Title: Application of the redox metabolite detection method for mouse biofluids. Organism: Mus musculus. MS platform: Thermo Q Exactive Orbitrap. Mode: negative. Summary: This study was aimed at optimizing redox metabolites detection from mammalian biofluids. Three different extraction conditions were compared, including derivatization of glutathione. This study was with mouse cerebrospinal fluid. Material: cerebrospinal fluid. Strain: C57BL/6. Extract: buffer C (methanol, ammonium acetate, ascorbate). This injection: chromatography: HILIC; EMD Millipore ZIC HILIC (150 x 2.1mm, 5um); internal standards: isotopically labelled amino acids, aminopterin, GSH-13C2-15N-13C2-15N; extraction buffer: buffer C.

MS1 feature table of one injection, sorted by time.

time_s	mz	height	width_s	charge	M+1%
698	238.913	4.1e4	18	-	-
698	301.069	3.8e4	14	-	-
698	322.973	3.7e4	14	-	-
698	306.017	3.5e4	10	-	-
698	328.909	3.1e4	12	-	-
698	211.973	3.1e4	15	-	-
698	314.948	3.0e4	17	-	-
698	320.926	2.8e4	15	-	-
698	290.101	2.5e4	13	-	-
698	153.093	2.3e4	103	-	-
698	536.900	2.3e4	7	-	-
698	212.970	2.3e4	9	-	-
698	262.928	2.2e4	9	-	-
699	221.945	4.2e4	12	-	-
699	432.988	3.8e4	13	-	-
699	277.019	3.6e4	13	-	-
699	312.932	3.6e4	13	-	-
699	334.926	3.1e4	13	-	-
699	259.008	2.5e4	9	-	-
700	298.919	2.5e5	11	1	10
700	138.972	1.6e5	7	-	-
700	307.013	1.1e5	13	1	10
700	144.946	1.1e5	18	-	-
700	269.944	6.8e4	16	-	-
700	424.923	5.8e4	10	-	-
700	418.906	4.6e4	9	-	-
700	216.931	3.5e4	9	-	-
700	128.981	3.4e4	13	-	-
700	186.966	3.3e4	13	-	-
700	213.144	3.2e4	15	-	-
700	168.961	3.2e4	20	-	-
700	166.976	2.8e4	15	-	-
700	242.032	2.7e4	13	-	-
700	222.949	2.7e4	9	-	-
700	313.031	2.6e4	12	-	-
700	424.910	2.6e4	10	-	-
700	221.183	2.4e4	24	-	-
700	319.080	2.3e4	13	-	-
700	204.981	2.2e4	9	-	-
701	270.940	2.6e5	18	-	-
